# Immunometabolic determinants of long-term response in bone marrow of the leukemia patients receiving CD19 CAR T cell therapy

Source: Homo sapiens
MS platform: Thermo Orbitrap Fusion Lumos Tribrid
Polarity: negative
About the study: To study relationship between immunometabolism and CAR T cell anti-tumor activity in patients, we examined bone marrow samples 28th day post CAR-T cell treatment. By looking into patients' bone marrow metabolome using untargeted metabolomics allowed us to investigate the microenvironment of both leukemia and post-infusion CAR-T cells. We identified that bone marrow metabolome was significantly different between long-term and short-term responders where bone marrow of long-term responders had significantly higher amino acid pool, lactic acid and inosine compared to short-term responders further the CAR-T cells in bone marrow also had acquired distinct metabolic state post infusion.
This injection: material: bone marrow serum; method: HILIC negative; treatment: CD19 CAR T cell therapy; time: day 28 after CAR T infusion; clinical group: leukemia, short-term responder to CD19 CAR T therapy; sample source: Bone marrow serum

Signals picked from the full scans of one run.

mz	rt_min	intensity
498.7516	1.62	9.5e4
602.8444	1.62	9.4e4
296.1950	1.62	8.2e4
257.9473	1.62	8.0e4
352.2859	1.62	8.0e4
157.1234	1.62	7.8e4
331.2644	1.62	7.3e4
314.1031	1.63	8.2e5
387.1849	1.63	6.8e5
224.0722	1.63	2.1e5
238.0884	1.63	1.6e5
427.2625	1.63	1.2e5
471.2425	1.63	9.4e4
129.0525	1.64	3.9e5
195.0448	1.65	1.8e5
486.2459	1.65	1.7e5
423.2391	1.65	1.6e5
212.0621	1.65	9.6e4
507.3298	1.65	9.1e4
497.7443	1.65	8.9e4
524.2788	1.65	8.3e4
450.0942	1.65	8.0e4
580.3626	1.66	7.2e5
504.3101	1.66	2.4e5
173.0204	1.66	1.9e5
226.0676	1.66	1.8e5
221.0820	1.66	1.7e5
232.5609	1.66	9.5e4
172.0880	1.67	4.7e5
216.0778	1.67	4.3e5
240.0428	1.67	1.6e5
591.3911	1.67	8.1e4
186.0771	1.67	7.9e4
486.7471	1.68	8.3e4
649.3930	1.68	7.4e4
506.3255	1.68	2.2e5
508.3409	1.68	2.2e5
602.3474	1.68	2.0e5
256.0591	1.68	1.9e5
761.5826	1.68	7.2e4
